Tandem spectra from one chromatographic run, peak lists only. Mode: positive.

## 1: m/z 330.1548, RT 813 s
m=145.0900;h=8 / m=165.0659;h=11 / m=186.0976;h=25 / m=207.1110;h=100 / m=207.9408;h=5 / m=244.9568;h=7 / m=258.1179;h=7 / m=268.2585;h=30 / m=270.2513;h=5 / m=271.1925;h=7 / m=272.1444;h=9 / m=311.2535;h=5 / m=312.3140;h=25 / m=313.1563;h=30

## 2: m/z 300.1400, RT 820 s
m=97.1068;h=13 / m=101.9059;h=9 / m=151.9462;h=9 / m=152.9981;h=19 / m=200.0217;h=11 / m=204.8293;h=16 / m=232.2761;h=8 / m=240.1667;h=11 / m=242.1591;h=28 / m=263.8535;h=16 / m=264.9689;h=29 / m=269.2078;h=14 / m=282.1493;h=82 / m=283.2203;h=100

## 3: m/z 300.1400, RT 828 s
m=122.9939;h=5 / m=123.9934;h=5 / m=137.0628;h=10 / m=168.0673;h=16 / m=179.0887;h=5 / m=180.1108;h=7 / m=183.1652;h=6 / m=223.0118;h=6 / m=235.2376;h=8 / m=242.0249;h=9 / m=253.2306;h=11 / m=254.2229;h=12 / m=282.1133;h=50 / m=283.0628;h=100

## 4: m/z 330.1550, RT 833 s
m=124.0793;h=6 / m=137.0452;h=6 / m=145.0560;h=15 / m=186.0185;h=29 / m=207.1266;h=100 / m=255.2979;h=8 / m=258.1065;h=7 / m=268.2321;h=31 / m=269.2699;h=12 / m=272.1363;h=17 / m=295.0285;h=9 / m=311.2198;h=9 / m=312.2964;h=18 / m=313.0937;h=42

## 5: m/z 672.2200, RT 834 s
m=149.0448;h=6 / m=163.0606;h=24 / m=221.0846;h=16 / m=237.0796;h=100 / m=239.0951;h=5 / m=281.0515;h=19 / m=299.0620;h=14 / m=311.0983;h=22 / m=327.0934;h=26 / m=355.0702;h=83 / m=400.9855;h=6 / m=401.1122;h=7 / m=415.0372;h=13 / m=489.0563;h=5

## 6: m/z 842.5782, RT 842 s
m=266.9685;h=40 / m=516.5445;h=28 / m=620.1144;h=29 / m=643.7369;h=26 / m=695.6453;h=100 / m=711.5273;h=43 / m=719.4979;h=35 / m=753.7052;h=36 / m=757.9018;h=52 / m=782.5471;h=39 / m=784.6580;h=32 / m=815.6277;h=25 / m=823.8336;h=84 / m=824.7534;h=43

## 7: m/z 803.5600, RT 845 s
m=219.1746;h=100 / m=220.1779;h=78 / m=221.1811;h=19

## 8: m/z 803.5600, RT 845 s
m=203.0632;h=7 / m=204.0459;h=6 / m=219.0851;h=100 / m=220.0830;h=82 / m=221.1131;h=19 / m=729.3722;h=6 / m=730.3181;h=8 / m=785.7390;h=12 / m=786.4241;h=26

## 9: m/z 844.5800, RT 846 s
m=264.1827;h=100 / m=502.4935;h=49 / m=504.6875;h=11 / m=520.4722;h=85 / m=563.4431;h=8 / m=682.5029;h=16 / m=755.7320;h=10 / m=759.2861;h=8 / m=764.3493;h=13 / m=785.0328;h=27 / m=785.8936;h=13 / m=786.9543;h=12 / m=788.3878;h=13 / m=826.5480;h=17

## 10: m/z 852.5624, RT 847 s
m=343.2376;h=31 / m=462.1222;h=40 / m=552.3765;h=51 / m=757.0406;h=47 / m=765.2891;h=29 / m=767.2081;h=72 / m=768.1439;h=100 / m=792.3993;h=62 / m=793.6290;h=30 / m=794.4964;h=59 / m=820.2729;h=33 / m=834.4565;h=99 / m=835.4167;h=36 / m=837.2465;h=51

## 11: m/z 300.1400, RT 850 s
m=106.0892;h=7 / m=111.0695;h=14 / m=123.0235;h=9 / m=144.1421;h=8 / m=158.8802;h=9 / m=209.8330;h=10 / m=237.1859;h=12 / m=238.0498;h=8 / m=256.0496;h=7 / m=258.1639;h=22 / m=264.1685;h=12 / m=272.3276;h=13 / m=282.0907;h=100 / m=283.1053;h=47

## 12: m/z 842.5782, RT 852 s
m=434.9451;h=7 / m=500.0292;h=7 / m=644.7375;h=13 / m=666.3036;h=10 / m=704.4396;h=18 / m=741.0464;h=10 / m=755.9480;h=15 / m=757.4378;h=100 / m=758.0518;h=7 / m=762.2999;h=19 / m=784.3855;h=24 / m=785.2327;h=9 / m=795.5566;h=7 / m=824.4336;h=37

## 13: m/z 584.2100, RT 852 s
m=237.0797;h=100 / m=238.0803;h=34 / m=239.0763;h=57 / m=311.0985;h=5 / m=313.0960;h=6

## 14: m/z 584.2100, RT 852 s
m=237.0954;h=21 / m=238.1095;h=8 / m=239.0872;h=14 / m=373.1001;h=5 / m=535.0510;h=100

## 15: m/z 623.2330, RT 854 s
m=253.2067;h=5 / m=337.1725;h=17 / m=471.3568;h=4 / m=475.9467;h=7 / m=511.3080;h=15 / m=546.3964;h=9 / m=563.3286;h=10 / m=567.2659;h=100 / m=576.9173;h=7 / m=587.5310;h=6 / m=604.5287;h=17 / m=605.5486;h=11 / m=606.4938;h=7 / m=614.8868;h=23

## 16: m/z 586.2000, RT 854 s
m=237.0697;h=11 / m=238.0732;h=8 / m=239.0458;h=18 / m=240.0655;h=5 / m=241.0986;h=4 / m=536.2661;h=10 / m=537.1119;h=100

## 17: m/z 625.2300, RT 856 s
m=252.1913;h=31 / m=344.2473;h=38 / m=345.9436;h=35 / m=387.2621;h=100 / m=418.1867;h=51 / m=430.0993;h=27 / m=444.4310;h=37 / m=493.3495;h=36 / m=541.0851;h=96 / m=550.7262;h=43 / m=569.6344;h=30 / m=606.5771;h=50 / m=607.5004;h=37 / m=615.9861;h=35

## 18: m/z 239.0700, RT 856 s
m=125.0233;h=11 / m=133.0695;h=24 / m=143.1149;h=5 / m=177.0488;h=11 / m=180.0857;h=5 / m=181.1678;h=23 / m=191.2010;h=8 / m=203.1685;h=14 / m=220.9839;h=100 / m=224.9917;h=5

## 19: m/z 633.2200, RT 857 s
m=237.0182;h=12 / m=412.1354;h=14 / m=475.0516;h=29 / m=499.4506;h=24 / m=545.3980;h=12 / m=547.9948;h=19 / m=563.0547;h=43 / m=569.9451;h=17 / m=573.5012;h=47 / m=575.1703;h=25 / m=587.2915;h=11 / m=597.5967;h=33 / m=615.5059;h=100 / m=616.3900;h=14

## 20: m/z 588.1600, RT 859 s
m=238.0942;h=5 / m=239.0787;h=16 / m=240.0798;h=9 / m=241.0699;h=10 / m=537.1530;h=5 / m=538.2068;h=12 / m=539.1013;h=100

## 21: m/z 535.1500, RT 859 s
m=163.0605;h=16 / m=221.0843;h=8 / m=225.0430;h=17 / m=227.0394;h=8 / m=237.0795;h=100 / m=238.0797;h=27 / m=239.0759;h=55 / m=241.0367;h=5 / m=311.0977;h=29 / m=312.0989;h=13 / m=313.0958;h=36 / m=343.0149;h=6

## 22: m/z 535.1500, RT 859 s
m=237.0328;h=100 / m=238.0634;h=41 / m=239.0313;h=79 / m=311.0691;h=17 / m=312.0416;h=10 / m=313.0332;h=27

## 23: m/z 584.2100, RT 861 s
m=237.0796;h=100 / m=238.0800;h=28 / m=239.0761;h=53 / m=311.0977;h=4 / m=313.0957;h=6

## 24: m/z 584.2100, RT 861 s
m=237.0383;h=24 / m=238.0513;h=9 / m=239.1184;h=16 / m=373.0279;h=5 / m=534.0135;h=10 / m=535.0651;h=100

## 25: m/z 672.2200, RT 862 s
m=149.0451;h=6 / m=163.0607;h=20 / m=221.0847;h=13 / m=237.0797;h=100 / m=253.0746;h=13 / m=281.0515;h=15 / m=299.0621;h=11 / m=311.0984;h=11 / m=327.0934;h=53 / m=341.0185;h=6 / m=355.0704;h=69 / m=401.1120;h=5 / m=415.0374;h=9 / m=429.0888;h=12

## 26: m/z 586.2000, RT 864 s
m=237.0586;h=12 / m=238.0464;h=8 / m=239.0693;h=19 / m=240.0649;h=4 / m=375.1312;h=4 / m=536.1797;h=11 / m=537.0663;h=100

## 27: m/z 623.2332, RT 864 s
m=185.0548;h=17 / m=198.9827;h=11 / m=211.0558;h=17 / m=313.3764;h=53 / m=337.3559;h=23 / m=490.3631;h=14 / m=511.2194;h=27 / m=563.0244;h=19 / m=565.2173;h=20 / m=567.3852;h=100 / m=576.6918;h=26 / m=604.5588;h=12 / m=605.5221;h=27 / m=615.0947;h=29

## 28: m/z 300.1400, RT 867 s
m=112.0397;h=8 / m=128.0462;h=8 / m=184.9167;h=6 / m=215.0047;h=5 / m=255.2279;h=13 / m=258.2558;h=5 / m=265.2464;h=5 / m=279.2803;h=4 / m=282.2291;h=26 / m=283.2658;h=100 / m=284.0725;h=5

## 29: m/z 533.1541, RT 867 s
m=123.0420;h=5 / m=163.0608;h=14 / m=221.0847;h=10 / m=225.0423;h=14 / m=237.0795;h=100 / m=241.0394;h=4 / m=311.0982;h=48 / m=341.0177;h=10 / m=359.0286;h=4

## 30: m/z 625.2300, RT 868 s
m=313.2725;h=50 / m=314.3097;h=87 / m=367.3645;h=28 / m=540.1148;h=26 / m=551.2461;h=24 / m=563.4138;h=40 / m=565.0388;h=47 / m=566.1911;h=23 / m=569.4107;h=29 / m=589.5521;h=22 / m=606.4123;h=34 / m=607.4311;h=100 / m=608.3167;h=45 / m=616.0800;h=81

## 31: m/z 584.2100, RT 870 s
m=237.0797;h=100 / m=238.0803;h=31 / m=239.0762;h=56 / m=311.0988;h=5 / m=313.0965;h=7

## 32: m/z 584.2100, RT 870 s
m=237.0415;h=20 / m=238.0786;h=9 / m=239.0424;h=15 / m=373.1383;h=5 / m=535.0284;h=100

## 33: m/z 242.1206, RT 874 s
m=112.0660;h=8 / m=122.0282;h=10 / m=130.8958;h=9 / m=168.0327;h=14 / m=181.2245;h=8 / m=182.1093;h=89 / m=183.1107;h=20 / m=184.0996;h=11 / m=200.8699;h=15 / m=207.2544;h=14 / m=209.0956;h=11 / m=214.0229;h=10 / m=224.0714;h=100 / m=225.0841;h=50

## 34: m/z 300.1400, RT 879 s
m=99.0372;h=4 / m=132.0185;h=9 / m=168.1174;h=9 / m=176.1287;h=6 / m=179.0018;h=5 / m=200.1675;h=6 / m=243.1623;h=7 / m=254.2019;h=9 / m=258.0883;h=6 / m=265.2259;h=7 / m=282.1730;h=60 / m=283.1158;h=100

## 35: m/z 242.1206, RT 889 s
m=107.0952;h=10 / m=130.1430;h=13 / m=169.2001;h=23 / m=172.1506;h=20 / m=179.1191;h=12 / m=182.1151;h=41 / m=183.1490;h=21 / m=196.2325;h=32 / m=197.2469;h=21 / m=200.0466;h=40 / m=201.0198;h=16 / m=216.2571;h=11 / m=224.0164;h=100 / m=225.1705;h=31

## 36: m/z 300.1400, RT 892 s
m=215.0739;h=9 / m=227.1946;h=5 / m=237.0511;h=4 / m=240.2540;h=25 / m=241.0211;h=7 / m=243.2060;h=13 / m=254.1808;h=18 / m=256.2585;h=8 / m=282.1210;h=100 / m=283.3547;h=69

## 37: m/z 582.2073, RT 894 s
m=237.0044;h=36 / m=311.0166;h=31 / m=371.0244;h=5 / m=533.0273;h=100

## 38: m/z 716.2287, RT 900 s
m=149.0450;h=10 / m=221.0844;h=5 / m=223.0639;h=13 / m=225.0431;h=8 / m=237.0796;h=66 / m=266.9996;h=10 / m=281.0516;h=24 / m=285.0100;h=24 / m=299.0620;h=15 / m=341.0180;h=44 / m=355.0704;h=100 / m=359.0289;h=31 / m=371.1018;h=7 / m=429.0890;h=17

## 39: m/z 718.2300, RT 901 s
m=354.9775;h=15 / m=355.9678;h=11 / m=356.9509;h=15 / m=371.0493;h=12 / m=373.0040;h=15 / m=428.9842;h=47 / m=429.9901;h=41 / m=430.9724;h=100 / m=445.0019;h=18 / m=446.0248;h=14 / m=446.9921;h=36 / m=668.2602;h=18 / m=669.0223;h=61 / m=683.0269;h=58

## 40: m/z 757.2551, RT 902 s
m=571.2387;h=37 / m=573.4754;h=26 / m=574.3915;h=42 / m=614.5461;h=44 / m=627.5917;h=70 / m=689.6251;h=26 / m=695.5950;h=62 / m=697.2479;h=99 / m=698.4828;h=100 / m=699.4791;h=41 / m=715.2308;h=38 / m=728.8701;h=44 / m=738.6228;h=44 / m=739.3901;h=69

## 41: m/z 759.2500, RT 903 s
m=281.0278;h=83 / m=301.0950;h=29 / m=307.1423;h=35 / m=333.2768;h=34 / m=416.0182;h=42 / m=503.9429;h=30 / m=574.3745;h=29 / m=674.2695;h=33 / m=692.1119;h=36 / m=699.3489;h=77 / m=712.5981;h=56 / m=723.9282;h=44 / m=740.6207;h=63 / m=741.5353;h=100

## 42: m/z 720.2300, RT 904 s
m=357.1136;h=26 / m=373.1730;h=21 / m=429.0709;h=19 / m=430.0848;h=20 / m=431.0887;h=75 / m=432.1041;h=40 / m=433.1500;h=73 / m=447.0899;h=39 / m=448.1331;h=20 / m=449.0750;h=29 / m=465.2594;h=12 / m=655.1317;h=14 / m=670.9745;h=100 / m=685.1185;h=71

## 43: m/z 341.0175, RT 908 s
m=136.9210;h=6 / m=180.9717;h=9 / m=209.0873;h=13 / m=223.1309;h=6 / m=224.8976;h=5 / m=266.8157;h=8 / m=267.9990;h=6 / m=281.3304;h=13 / m=287.1745;h=5 / m=299.3236;h=13 / m=323.2054;h=37 / m=324.9012;h=100 / m=325.9877;h=75 / m=327.0557;h=7

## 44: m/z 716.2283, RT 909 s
m=149.0451;h=14 / m=221.0839;h=5 / m=223.0641;h=13 / m=225.0429;h=11 / m=237.0797;h=70 / m=266.9989;h=14 / m=281.0515;h=27 / m=285.0102;h=28 / m=299.0624;h=19 / m=341.0178;h=51 / m=355.0703;h=100 / m=359.0288;h=39 / m=371.1002;h=5 / m=429.0884;h=16

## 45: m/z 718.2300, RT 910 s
m=355.1118;h=13 / m=356.0838;h=8 / m=357.1380;h=17 / m=373.0758;h=21 / m=429.0745;h=43 / m=430.0775;h=35 / m=431.0406;h=100 / m=445.0804;h=15 / m=446.1528;h=13 / m=447.1406;h=38 / m=652.9929;h=17 / m=667.7642;h=12 / m=669.0236;h=78 / m=683.1134;h=50

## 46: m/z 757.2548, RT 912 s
m=265.1285;h=18 / m=474.3338;h=16 / m=501.1588;h=28 / m=505.0544;h=20 / m=594.2596;h=17 / m=627.3147;h=20 / m=673.2399;h=21 / m=694.5242;h=21 / m=697.4944;h=65 / m=698.7311;h=46 / m=700.5339;h=17 / m=721.5773;h=47 / m=731.7778;h=21 / m=739.1741;h=100

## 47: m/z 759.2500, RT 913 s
m=184.0201;h=100 / m=281.1143;h=63 / m=282.0844;h=64 / m=299.0657;h=47 / m=429.4241;h=95 / m=521.4119;h=55 / m=618.3829;h=55 / m=671.7554;h=69 / m=699.9262;h=89 / m=700.5339;h=55 / m=715.2504;h=66 / m=723.4623;h=59 / m=741.0417;h=70 / m=742.1013;h=73

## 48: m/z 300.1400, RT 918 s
m=97.0263;h=9 / m=167.1091;h=13 / m=168.0023;h=55 / m=169.2173;h=9 / m=169.9970;h=15 / m=178.1900;h=13 / m=198.1783;h=15 / m=212.1864;h=15 / m=240.0139;h=20 / m=241.0807;h=11 / m=254.0977;h=8 / m=258.9623;h=41 / m=282.2270;h=51 / m=283.1221;h=100

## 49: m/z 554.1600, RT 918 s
m=237.1089;h=6 / m=469.2315;h=9 / m=504.2366;h=12 / m=504.9814;h=100 / m=520.9960;h=11 / m=536.9433;h=99

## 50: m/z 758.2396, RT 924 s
m=147.0660;h=18 / m=149.0450;h=58 / m=184.0735;h=48 / m=221.0846;h=26 / m=281.0514;h=39 / m=285.0091;h=21 / m=297.0460;h=100 / m=299.0616;h=27 / m=341.0186;h=37 / m=355.0705;h=59 / m=359.0294;h=31 / m=415.0370;h=34 / m=460.9521;h=49 / m=475.0029;h=37

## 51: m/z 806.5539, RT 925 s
m=183.9978;h=15 / m=222.0241;h=14 / m=477.2814;h=14 / m=478.3235;h=7 / m=537.2587;h=61 / m=606.3768;h=30 / m=621.3017;h=94 / m=648.3605;h=14 / m=649.4035;h=28 / m=650.4206;h=100 / m=660.5304;h=8 / m=661.4622;h=26 / m=666.3900;h=9 / m=760.5100;h=19

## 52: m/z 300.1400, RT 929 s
m=97.9990;h=8 / m=109.8604;h=8 / m=168.9043;h=6 / m=207.0178;h=14 / m=227.1518;h=18 / m=240.0555;h=15 / m=241.1067;h=10 / m=254.2898;h=6 / m=264.1597;h=5 / m=268.1306;h=12 / m=272.2569;h=14 / m=282.0634;h=47 / m=283.1445;h=100

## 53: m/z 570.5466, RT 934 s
m=135.0632;h=10 / m=137.0851;h=5 / m=207.1647;h=5 / m=225.1324;h=52 / m=254.2370;h=23 / m=271.2338;h=8 / m=272.2184;h=100 / m=328.2462;h=15 / m=371.2142;h=6 / m=478.2910;h=4 / m=496.4257;h=12 / m=514.3155;h=15 / m=552.3531;h=7 / m=553.3647;h=13

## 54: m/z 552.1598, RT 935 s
m=147.0658;h=8 / m=149.0450;h=30 / m=163.0607;h=6 / m=221.0847;h=11 / m=237.0797;h=7 / m=281.0515;h=100 / m=299.0620;h=72 / m=326.9660;h=6 / m=341.0180;h=14 / m=344.9770;h=8 / m=359.0290;h=9 / m=415.0373;h=59 / m=503.1080;h=19

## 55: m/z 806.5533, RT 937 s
m=183.9743;h=10 / m=660.4160;h=17 / m=661.3882;h=100 / m=662.3987;h=7 / m=706.4548;h=8 / m=760.4683;h=17

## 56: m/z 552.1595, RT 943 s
m=147.0657;h=9 / m=149.0449;h=29 / m=163.0607;h=7 / m=167.0554;h=5 / m=221.0844;h=11 / m=237.0796;h=8 / m=281.0513;h=100 / m=299.0618;h=71 / m=326.9660;h=6 / m=341.0178;h=13 / m=344.9766;h=7 / m=359.0288;h=10 / m=415.0370;h=57 / m=503.1076;h=18

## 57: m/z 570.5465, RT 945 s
m=135.0533;h=9 / m=136.9826;h=7 / m=207.1628;h=5 / m=225.0981;h=38 / m=254.2095;h=19 / m=271.1617;h=7 / m=272.2070;h=100 / m=328.2550;h=15 / m=371.1942;h=11 / m=478.3885;h=10 / m=496.4626;h=14 / m=514.2696;h=21 / m=552.2923;h=6 / m=553.3745;h=20

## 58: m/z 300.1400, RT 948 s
m=158.0172;h=14 / m=168.1104;h=21 / m=179.0958;h=14 / m=184.2018;h=15 / m=223.1788;h=30 / m=239.1612;h=20 / m=240.1079;h=31 / m=241.0997;h=28 / m=242.1669;h=29 / m=254.0951;h=16 / m=258.1632;h=22 / m=265.3158;h=19 / m=282.2413;h=60 / m=283.1316;h=100

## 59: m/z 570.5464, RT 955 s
m=121.0295;h=4 / m=123.0387;h=6 / m=135.0210;h=12 / m=137.0330;h=5 / m=149.0989;h=6 / m=207.1089;h=6 / m=225.1667;h=45 / m=254.2977;h=22 / m=272.2941;h=100 / m=328.3307;h=13 / m=496.5099;h=13 / m=553.4373;h=5

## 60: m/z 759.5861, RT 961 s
m=281.0629;h=19 / m=282.0511;h=33 / m=430.0635;h=20 / m=475.2667;h=19 / m=504.1465;h=31 / m=570.5868;h=24 / m=637.8409;h=25 / m=697.4984;h=46 / m=699.7062;h=76 / m=700.3682;h=57 / m=701.4250;h=68 / m=729.3593;h=19 / m=741.5989;h=100 / m=742.4953;h=44

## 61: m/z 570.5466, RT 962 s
m=123.0688;h=5 / m=134.9615;h=11 / m=137.0312;h=5 / m=151.0597;h=5 / m=207.1330;h=6 / m=225.1113;h=49 / m=254.1927;h=24 / m=271.2237;h=7 / m=272.2162;h=100 / m=328.2409;h=17 / m=496.4238;h=14

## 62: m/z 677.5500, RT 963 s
m=184.0081;h=100 / m=184.9991;h=36 / m=186.0257;h=15 / m=659.4961;h=14

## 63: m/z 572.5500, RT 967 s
m=123.0949;h=9 / m=135.0743;h=13 / m=136.0514;h=7 / m=137.0294;h=9 / m=225.1163;h=49 / m=226.1633;h=36 / m=254.2744;h=19 / m=255.2065;h=23 / m=272.2294;h=91 / m=273.2640;h=100 / m=274.2707;h=12 / m=328.2528;h=12 / m=329.3014;h=17 / m=497.5469;h=22

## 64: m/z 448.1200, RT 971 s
m=147.0657;h=10 / m=149.0450;h=30 / m=150.0439;h=10 / m=151.0419;h=15 / m=225.0591;h=4 / m=327.9849;h=10 / m=341.0050;h=5 / m=342.0175;h=28 / m=343.0164;h=45 / m=344.0157;h=100 / m=360.0306;h=20 / m=361.0263;h=34 / m=362.0266;h=90 / m=432.0848;h=5

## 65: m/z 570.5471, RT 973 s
m=123.1028;h=6 / m=135.0205;h=9 / m=137.0715;h=5 / m=149.1102;h=7 / m=207.1156;h=4 / m=225.1593;h=48 / m=254.2774;h=26 / m=272.2666;h=100 / m=328.3062;h=14 / m=371.2260;h=9 / m=496.5130;h=11 / m=553.3414;h=19

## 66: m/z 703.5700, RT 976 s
m=184.0268;h=100 / m=185.0229;h=30 / m=186.0182;h=12 / m=684.5704;h=5 / m=685.6024;h=13

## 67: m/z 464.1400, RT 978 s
m=132.1392;h=5 / m=144.9833;h=8 / m=149.0453;h=16 / m=314.3198;h=7 / m=325.9707;h=8 / m=331.2809;h=7 / m=341.0161;h=14 / m=342.0113;h=17 / m=343.0151;h=100 / m=359.0267;h=9 / m=360.0347;h=18 / m=361.0259;h=62 / m=431.0878;h=34 / m=439.0066;h=7

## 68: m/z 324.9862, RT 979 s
m=123.1072;h=12 / m=156.8435;h=6 / m=164.8522;h=5 / m=168.8667;h=8 / m=180.9360;h=8 / m=249.1096;h=8 / m=264.1395;h=5 / m=265.1279;h=13 / m=267.2527;h=10 / m=271.1371;h=9 / m=279.2365;h=10 / m=281.1173;h=6 / m=306.3127;h=13 / m=307.2023;h=100

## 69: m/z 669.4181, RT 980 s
m=342.9390;h=8 / m=355.2465;h=7 / m=423.2329;h=7 / m=525.2645;h=8 / m=544.4348;h=33 / m=545.4224;h=20 / m=575.3293;h=7 / m=609.6096;h=13 / m=611.3831;h=100 / m=622.3274;h=6 / m=639.5731;h=8 / m=648.5772;h=6 / m=651.5871;h=22 / m=652.4063;h=10

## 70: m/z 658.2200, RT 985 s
m=163.0606;h=6 / m=237.0796;h=100 / m=238.0802;h=31 / m=239.0761;h=43 / m=311.0984;h=5

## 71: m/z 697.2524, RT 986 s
m=245.2727;h=8 / m=265.1342;h=11 / m=281.2142;h=6 / m=297.2415;h=9 / m=516.4570;h=69 / m=517.5107;h=27 / m=534.4993;h=30 / m=535.4622;h=10 / m=567.4992;h=9 / m=582.2950;h=8 / m=600.6512;h=5 / m=638.4182;h=100 / m=678.5426;h=15 / m=680.3365;h=12

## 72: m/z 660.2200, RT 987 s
m=163.0605;h=7 / m=237.0797;h=91 / m=238.0804;h=50 / m=239.0763;h=100 / m=240.0772;h=23 / m=241.0729;h=11 / m=313.0957;h=8

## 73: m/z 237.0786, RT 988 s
m=88.9793;h=17 / m=104.0977;h=100 / m=107.0968;h=9 / m=159.1832;h=24 / m=160.1052;h=7 / m=177.0179;h=39 / m=181.0034;h=33 / m=191.2211;h=50 / m=193.9066;h=13 / m=201.1324;h=25 / m=219.9662;h=5 / m=223.1802;h=23

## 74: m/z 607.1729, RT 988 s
m=132.9431;h=7 / m=148.9219;h=6 / m=162.9514;h=85 / m=180.9097;h=6 / m=206.9609;h=6 / m=236.9944;h=100 / m=280.9906;h=7 / m=310.9945;h=88 / m=384.9910;h=87 / m=429.0002;h=5

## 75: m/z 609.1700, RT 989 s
m=149.0450;h=26 / m=163.0606;h=100 / m=164.0599;h=12 / m=165.0570;h=23 / m=181.0712;h=18 / m=225.0430;h=15 / m=237.0796;h=48 / m=238.0805;h=12 / m=239.0764;h=20 / m=281.0516;h=19 / m=283.0484;h=15 / m=299.0629;h=14 / m=301.0595;h=12 / m=311.0981;h=12

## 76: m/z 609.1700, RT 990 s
m=132.9871;h=9 / m=149.0667;h=6 / m=163.0397;h=100 / m=163.9856;h=22 / m=165.0062;h=26 / m=237.0693;h=91 / m=238.1638;h=29 / m=239.0832;h=52 / m=311.1915;h=55 / m=312.0908;h=27 / m=313.2130;h=51 / m=385.1104;h=46 / m=386.1324;h=29 / m=387.1553;h=56

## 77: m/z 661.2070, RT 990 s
m=239.0316;h=7 / m=612.1620;h=12 / m=613.0692;h=100

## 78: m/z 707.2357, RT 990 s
m=184.0368;h=27 / m=185.0939;h=6 / m=322.1821;h=9 / m=582.5139;h=5 / m=647.6613;h=20 / m=648.4732;h=100 / m=649.2683;h=8 / m=651.3943;h=14 / m=688.6969;h=5 / m=689.5664;h=10

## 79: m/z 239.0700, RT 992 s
m=73.0364;h=22 / m=110.9897;h=18 / m=133.0269;h=55 / m=161.1797;h=6 / m=165.0539;h=14 / m=177.1584;h=11 / m=179.0384;h=23 / m=180.1463;h=7 / m=181.1895;h=36 / m=193.1255;h=14 / m=197.0339;h=13 / m=221.1725;h=100 / m=222.0408;h=8 / m=225.1856;h=17

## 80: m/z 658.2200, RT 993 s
m=163.0605;h=6 / m=237.0796;h=100 / m=238.0802;h=30 / m=239.0761;h=41 / m=311.0982;h=5 / m=313.0953;h=4

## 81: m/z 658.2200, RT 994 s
m=237.0687;h=11 / m=238.0177;h=4 / m=239.0222;h=4 / m=608.3915;h=13 / m=609.1010;h=100

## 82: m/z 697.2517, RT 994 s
m=420.2898;h=10 / m=422.3133;h=4 / m=439.3025;h=10 / m=483.3954;h=9 / m=505.4484;h=6 / m=516.5424;h=25 / m=517.4565;h=35 / m=534.3511;h=11 / m=535.5076;h=6 / m=599.2744;h=9 / m=623.3710;h=10 / m=638.5089;h=100 / m=678.8560;h=9 / m=679.5925;h=16

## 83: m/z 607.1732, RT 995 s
m=149.0449;h=21 / m=163.0607;h=100 / m=181.0712;h=22 / m=207.0324;h=7 / m=221.0847;h=10 / m=225.0431;h=19 / m=237.0796;h=63 / m=281.0514;h=31 / m=297.0456;h=4 / m=299.0619;h=21 / m=311.0984;h=26 / m=341.0177;h=7 / m=359.0293;h=4 / m=385.1185;h=4

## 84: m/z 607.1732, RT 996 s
m=132.9378;h=7 / m=149.0052;h=6 / m=162.9562;h=75 / m=181.1046;h=5 / m=207.0824;h=5 / m=237.0352;h=100 / m=281.1115;h=7 / m=311.0696;h=89 / m=355.1093;h=4 / m=385.0383;h=79

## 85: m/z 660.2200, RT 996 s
m=163.0606;h=7 / m=237.0795;h=91 / m=238.0801;h=49 / m=239.0760;h=100 / m=240.0770;h=19 / m=241.0731;h=10 / m=313.0963;h=7

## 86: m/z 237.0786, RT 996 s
m=103.9917;h=59 / m=105.0982;h=20 / m=177.1060;h=23 / m=179.1118;h=25 / m=195.1167;h=6 / m=201.1005;h=9 / m=219.2331;h=100

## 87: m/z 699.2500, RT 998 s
m=264.1017;h=11 / m=294.0687;h=12 / m=297.2814;h=14 / m=355.0154;h=77 / m=356.0707;h=82 / m=372.0339;h=12 / m=577.1555;h=13 / m=578.0780;h=100 / m=614.1838;h=13 / m=623.7406;h=14 / m=639.4367;h=31 / m=640.4156;h=34 / m=681.6876;h=44 / m=682.3349;h=23

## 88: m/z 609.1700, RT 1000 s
m=148.9989;h=18 / m=162.9673;h=92 / m=237.0108;h=84 / m=238.1211;h=25 / m=239.0395;h=42 / m=311.0511;h=100 / m=312.0550;h=17 / m=313.0984;h=52 / m=385.0754;h=37 / m=386.0769;h=25 / m=387.0188;h=100 / m=429.1442;h=15 / m=553.3209;h=17 / m=591.3712;h=43

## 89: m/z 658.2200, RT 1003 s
m=163.0605;h=6 / m=237.0795;h=100 / m=238.0801;h=27 / m=239.0759;h=40 / m=311.0988;h=6

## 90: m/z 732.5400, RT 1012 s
m=183.9738;h=100 / m=185.0048;h=26 / m=186.0849;h=11

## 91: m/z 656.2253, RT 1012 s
m=237.0142;h=21 / m=606.5093;h=13 / m=607.1466;h=100

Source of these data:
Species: Homo sapiens
Acquired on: LTQ Velos ETD
Study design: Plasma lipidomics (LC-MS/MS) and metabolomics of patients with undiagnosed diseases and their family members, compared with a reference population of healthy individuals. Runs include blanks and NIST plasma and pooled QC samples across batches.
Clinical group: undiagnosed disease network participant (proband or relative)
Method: LC-MS/MS lipidomics, positive mode
Material: blood plasma
Dataset: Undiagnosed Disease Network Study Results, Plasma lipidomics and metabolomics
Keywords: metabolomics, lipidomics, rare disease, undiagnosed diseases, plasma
